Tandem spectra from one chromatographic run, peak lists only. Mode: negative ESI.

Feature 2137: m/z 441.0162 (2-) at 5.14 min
51.659 5
60.714 5
60.812 9
66.177 5
86.540 5
96.539 5
96.959 9
98.071 5
104.280 4
215.686 33
236.458 5
413.872 6
441.017 100

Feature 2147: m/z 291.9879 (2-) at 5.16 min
50.571 2
58.380 2
60.692 4
77.569 2
85.458 2
166.768 2
198.564 2
217.338 8
228.025 100
291.987 96

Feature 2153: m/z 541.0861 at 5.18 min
60.900 16
160.196 10
180.786 9
213.014 78
215.083 19
215.110 54
302.237 11
470.174 10
497.096 100

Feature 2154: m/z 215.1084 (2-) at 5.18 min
51.172 13
52.919 13
57.459 15
58.449 13
60.864 28
67.693 14
103.829 13
116.995 30
122.893 59
122.978 16
125.872 63
128.995 34
129.005 14
150.651 15
157.862 30
166.992 54
186.897 45
194.987 100
195.006 31

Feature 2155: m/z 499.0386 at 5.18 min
120.111 14
213.014 19
302.192 29
453.033 100

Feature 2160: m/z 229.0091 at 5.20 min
229.009 100

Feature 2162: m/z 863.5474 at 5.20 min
60.986 43
75.003 36
79.072 31
154.202 39
213.014 100
266.705 34
590.990 38

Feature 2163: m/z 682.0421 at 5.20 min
60.983 79
67.081 48
80.968 43
93.891 46
452.399 43
453.032 100
465.204 44
534.280 55

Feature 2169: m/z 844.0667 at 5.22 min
60.984 100
88.868 42
130.043 41
375.283 44
611.718 42

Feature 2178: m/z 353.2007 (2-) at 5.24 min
60.739 7
61.824 5
67.642 5
85.753 4
96.959 39
109.035 5
151.171 5
207.577 4
216.501 18
266.986 6
312.991 6
332.979 5
353.201 100

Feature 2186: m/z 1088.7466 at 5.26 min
81.999 14
143.118 29
144.103 14
155.082 20
186.124 29
197.129 39
217.162 37
217.187 26
256.204 26
257.156 12
299.209 18
508.350 32
552.683 13
666.492 17
757.373 16
862.579 13
893.619 62
984.780 19
1088.750 100

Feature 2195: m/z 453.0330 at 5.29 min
82.998 8
87.064 6
143.010 21
213.014 50
301.242 8
375.089 7
424.706 8
453.035 100

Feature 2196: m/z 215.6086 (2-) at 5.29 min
57.205 13
57.275 12
60.994 23
67.830 13
68.920 12
91.732 13
91.841 14
121.471 13
122.893 32
125.872 100
128.995 19
157.862 28
166.992 42
186.897 27
194.986 56

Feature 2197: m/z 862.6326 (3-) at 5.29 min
302.234 100

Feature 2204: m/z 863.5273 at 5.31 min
213.013 23
214.952 100
261.325 13
641.696 14

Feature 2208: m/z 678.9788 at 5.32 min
90.907 26
118.935 26
166.992 100
256.184 28
312.230 22
389.073 28
570.921 24
609.888 24

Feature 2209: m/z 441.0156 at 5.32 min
60.992 8
96.959 7
242.851 4
302.239 9
421.007 4
441.016 100

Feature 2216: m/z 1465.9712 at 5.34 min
153.945 80
194.144 83
361.889 77
588.148 94
973.677 98
1049.482 100
1076.432 87
1222.803 85

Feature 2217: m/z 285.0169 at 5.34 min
60.897 8
160.035 6
172.958 8
178.992 9
215.195 60
216.988 12
244.983 16
256.993 12
257.021 100
264.989 34

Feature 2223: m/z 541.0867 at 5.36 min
90.951 9
195.024 15
213.014 78
302.236 18
333.800 10
464.983 9
497.096 100
538.983 10

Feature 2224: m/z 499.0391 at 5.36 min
75.108 16
193.120 17
213.015 18
218.950 28
317.139 15
375.830 17
453.034 100

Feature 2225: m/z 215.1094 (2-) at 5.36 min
50.810 15
53.997 16
60.693 26
67.297 13
84.042 17
94.586 16
95.918 14
101.811 19
122.893 70
125.872 65
128.995 33
152.265 14
156.448 15
157.862 18
166.992 65
186.897 56
187.393 17
192.039 17
194.987 100
195.006 24
217.335 27
217.358 22

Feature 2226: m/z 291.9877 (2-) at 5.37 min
59.172 2
60.692 4
63.549 2
92.165 2
109.539 2
151.397 2
217.317 4
217.340 9
228.025 94
262.487 2
291.988 100

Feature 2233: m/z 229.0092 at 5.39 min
229.009 100

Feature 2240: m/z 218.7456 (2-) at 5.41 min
52.542 16
60.637 24
61.783 16
64.663 17
89.023 23
100.152 19
118.073 17
152.898 17
170.987 53
178.992 40
190.989 38
198.981 100
198.999 60
199.112 19
209.049 18
230.407 19

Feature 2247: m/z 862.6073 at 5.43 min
60.987 91
60.990 63
66.080 49
157.853 51
213.014 100
250.978 50
501.926 53
703.525 57
742.939 56

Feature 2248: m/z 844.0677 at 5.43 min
60.982 64
60.985 100
74.942 55
91.977 53
93.857 61
194.076 63
607.754 61
694.207 74

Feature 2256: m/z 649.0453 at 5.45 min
60.985 37
435.023 20
442.788 18
492.334 18
509.596 20
649.049 100

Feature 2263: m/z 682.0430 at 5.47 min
60.983 67
60.986 81
98.939 56
144.117 51
213.013 69
395.485 49
445.796 52
453.033 100
455.933 52

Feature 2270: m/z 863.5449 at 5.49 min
65.014 37
78.976 37
213.014 100
410.304 42
673.930 38

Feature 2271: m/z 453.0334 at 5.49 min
52.989 7
60.943 11
143.011 23
213.014 62
214.950 69
278.905 10
392.990 8
453.034 100

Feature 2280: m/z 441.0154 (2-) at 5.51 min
60.812 12
61.866 4
64.166 5
96.959 7
135.954 4
207.943 5
215.687 35
242.506 5
441.016 100

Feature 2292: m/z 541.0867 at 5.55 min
102.948 9
146.938 12
174.879 7
200.035 6
213.015 62
400.259 6
497.095 100

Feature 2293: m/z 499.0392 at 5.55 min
51.901 14
110.149 12
128.015 13
187.097 15
198.004 11
213.014 23
246.762 11
316.798 13
453.034 100

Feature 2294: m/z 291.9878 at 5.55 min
176.917 2
218.946 3
218.967 4
228.025 100
232.162 2
291.987 90

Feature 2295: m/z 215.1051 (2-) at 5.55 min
58.644 17
60.634 24
65.371 17
67.911 17
78.970 16
122.893 80
125.872 53
128.994 23
157.862 21
166.992 73
186.897 65
194.988 100
195.006 29
197.118 22
218.939 20
218.960 29

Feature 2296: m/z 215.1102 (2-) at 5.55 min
50.693 17
50.964 15
51.886 14
54.099 15
55.055 15
60.632 24
79.046 13
102.268 22
122.893 56
125.872 55
128.995 32
147.251 15
157.862 32
166.992 53
167.011 17
172.479 16
186.897 62
194.988 100
195.006 28
197.118 21
218.959 31

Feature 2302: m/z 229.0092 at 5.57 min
229.009 100

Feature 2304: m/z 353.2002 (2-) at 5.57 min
60.845 7
64.761 4
74.189 4
76.570 4
77.749 5
77.880 5
87.901 4
91.954 4
94.589 5
96.959 30
121.753 4
130.027 4
136.628 4
179.691 5
203.520 5
215.433 16
215.459 11
247.651 4
279.003 4
302.232 5
332.979 5
353.202 100

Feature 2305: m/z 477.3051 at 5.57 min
58.121 10
59.228 11
60.844 21
96.959 100
215.436 83
477.304 60

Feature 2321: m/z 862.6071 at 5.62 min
60.985 100
213.015 82
302.190 90
546.852 39
673.984 40

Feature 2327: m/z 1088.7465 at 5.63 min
83.951 22
143.118 39
144.102 24
155.081 39
169.098 26
186.125 29
197.129 100
217.162 69
229.259 22
282.182 39
508.351 39
1088.742 53

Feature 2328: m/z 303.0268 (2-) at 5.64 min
60.942 29
69.804 10
85.826 11
210.026 11
214.942 35
214.968 61
216.989 35
229.930 14
254.985 17
257.022 100
262.995 17
282.978 34

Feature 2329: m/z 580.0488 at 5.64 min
50.955 6
60.939 14
214.948 58
233.875 7
330.202 7
367.036 12
384.780 6
580.049 100

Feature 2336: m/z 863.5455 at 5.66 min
60.983 37
60.987 72
199.058 38
213.013 100
523.901 39

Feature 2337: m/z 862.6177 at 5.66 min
60.987 100
88.881 44
213.014 90
447.874 45
529.374 47
555.239 55
574.519 59
589.450 46

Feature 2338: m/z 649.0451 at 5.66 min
60.984 51
92.042 21
101.889 17
207.118 20
212.922 17
401.457 20
416.316 18
430.151 18
435.022 27
521.990 21
637.839 19
649.047 100

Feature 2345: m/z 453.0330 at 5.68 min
60.987 12
79.004 5
143.011 22
213.014 41
285.852 6
449.703 5
453.034 100

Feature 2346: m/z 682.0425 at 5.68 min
60.986 69
100.850 33
120.979 31
143.010 43
197.216 36
229.794 36
258.147 33
453.035 100
682.039 41

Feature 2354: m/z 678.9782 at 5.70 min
60.813 40
60.817 22
72.531 20
109.120 21
130.920 20
166.991 100
215.682 76
215.708 48

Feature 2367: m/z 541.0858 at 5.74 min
90.030 9
111.929 8
195.023 14
213.014 76
247.994 10
270.792 9
309.086 9
321.824 8
338.914 12
373.117 9
385.123 10
497.094 100

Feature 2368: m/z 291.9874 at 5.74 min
55.976 2
144.820 2
218.967 5
228.025 100
291.987 100

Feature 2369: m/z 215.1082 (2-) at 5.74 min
52.764 16
58.273 20
73.525 17
98.778 18
103.564 18
116.995 19
122.893 61
125.872 91
128.995 30
157.863 23
166.992 78
186.501 19
186.898 54
194.987 100
195.006 37
218.958 51

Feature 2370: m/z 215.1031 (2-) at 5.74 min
60.636 17
73.020 15
82.181 17
116.995 18
122.893 61
125.872 56
128.995 22
147.052 14
157.862 21
166.992 70
170.256 16
186.897 53
194.987 100
195.005 25
218.929 26
218.951 41
227.425 16

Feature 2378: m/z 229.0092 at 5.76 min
229.009 100

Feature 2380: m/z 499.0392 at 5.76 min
187.095 12
218.056 13
218.854 29
438.894 14
453.031 100

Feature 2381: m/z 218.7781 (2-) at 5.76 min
57.597 36
60.106 33
68.877 30
95.191 32
106.167 33
116.556 33
132.991 47
170.987 81
178.992 86
180.451 35
183.148 37
190.991 45
198.981 100
198.999 100
237.433 38

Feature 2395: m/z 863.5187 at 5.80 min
60.985 59
60.989 35
105.910 26
213.014 100
402.426 31

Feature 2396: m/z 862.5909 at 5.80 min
60.983 57
60.986 89
106.928 37
213.014 100
417.704 52
563.675 51
712.729 46

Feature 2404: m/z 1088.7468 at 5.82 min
76.104 29
111.870 25
116.933 23
139.137 29
143.118 68
144.102 32
155.082 51
186.124 68
197.129 100
217.184 63
256.203 28
414.217 26
446.469 32
893.631 38

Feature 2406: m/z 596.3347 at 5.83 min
60.956 24
64.095 9
214.898 100
237.853 9
280.076 11
311.296 13
596.335 22

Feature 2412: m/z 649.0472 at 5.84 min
60.984 27
97.884 15
302.188 29
378.662 16
435.025 20
507.038 18
649.044 100

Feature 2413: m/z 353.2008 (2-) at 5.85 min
60.740 6
65.433 3
96.959 33
120.762 3
150.156 3
155.776 3
161.409 4
166.822 4
176.785 4
216.500 14
266.987 8
312.994 4
332.990 6
353.201 100

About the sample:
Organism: Mus musculus
Instrument: Thermo Q Exactive HF-X Orbitrap
Run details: genotype: p53 K316P mutant; extract: water/methanol/MTBE liquid-liquid partition; material: liver; strain: C57BL/6J; method: reversed phase C18 lipidomics, positive/negative switching; experimental factor(s): p53 K316P m/m
Title: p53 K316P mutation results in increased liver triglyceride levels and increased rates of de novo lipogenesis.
